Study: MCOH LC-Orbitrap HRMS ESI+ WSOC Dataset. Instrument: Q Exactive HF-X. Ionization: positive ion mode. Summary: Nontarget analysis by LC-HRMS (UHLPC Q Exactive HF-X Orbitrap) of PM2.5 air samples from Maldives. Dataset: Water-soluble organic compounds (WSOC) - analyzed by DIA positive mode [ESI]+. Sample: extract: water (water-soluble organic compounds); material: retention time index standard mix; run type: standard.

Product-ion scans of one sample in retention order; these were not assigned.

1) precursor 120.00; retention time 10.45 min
m/z       intensità
===================
118.086   46
100.079   17
98.987    13
95.065    20
62.929    15
60.045    100
59.073    72
59.061    19
58.065    96
55.055    13

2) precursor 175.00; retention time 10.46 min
m/z       intensità
===================
140.991   44
138.993   100
135.044   40
118.086   82
67.054    47
64.927    35
63.929    59
62.929    81
59.061    41
58.065    37

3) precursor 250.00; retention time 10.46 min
m/z       intensità
===================
204.051   15
185.030   24
171.014   29
165.055   12
93.074    19
91.059    25
65.926    12
65.039    14
63.929    17
59.061    100

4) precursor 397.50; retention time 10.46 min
m/z       intensità
===================
340.259   9
322.249   9
177.112   23
149.023   6
133.086   43
105.071   6
91.059    6
89.066    36
87.050    6
59.061    100

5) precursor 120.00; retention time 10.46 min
m/z       intensità
===================
118.086   48
100.079   17
98.987    15
95.065    20
62.929    15
60.045    98
59.073    76
59.061    17
58.065    100
55.055    13

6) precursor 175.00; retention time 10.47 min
m/z       intensità
===================
140.991   48
138.993   100
135.044   32
118.086   73
67.054    41
64.927    43
63.929    46
62.929    91
59.061    37
58.065    31

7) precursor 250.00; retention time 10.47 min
m/z       intensità
===================
204.051   19
185.030   29
171.014   34
165.055   14
93.074    20
91.059    25
75.028    13
65.039    13
63.929    15
59.061    100

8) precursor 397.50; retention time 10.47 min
m/z       intensità
===================
340.259   7
322.249   8
177.112   16
149.023   5
133.086   31
105.071   8
91.059    7
89.066    26
87.050    5
59.061    100

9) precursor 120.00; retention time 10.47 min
m/z       intensità
===================
118.086   52
100.079   20
98.987    15
95.065    21
62.929    12
60.045    100
59.073    73
59.061    20
58.065    97
55.055    13

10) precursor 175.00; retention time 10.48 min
m/z       intensità
===================
140.991   45
138.993   100
135.044   42
118.086   82
67.054    55
65.926    38
64.927    47
63.929    62
62.929    99
59.061    42

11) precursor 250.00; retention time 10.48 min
m/z       intensità
===================
204.051   18
185.030   29
171.014   35
165.055   13
93.074    20
91.059    25
65.926    13
65.039    14
63.929    16
59.061    100

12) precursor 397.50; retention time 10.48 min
m/z       intensità
===================
340.259   8
322.249   8
177.112   11
149.023   6
133.086   22
105.071   9
91.059    6
89.066    19
79.059    5
59.061    100
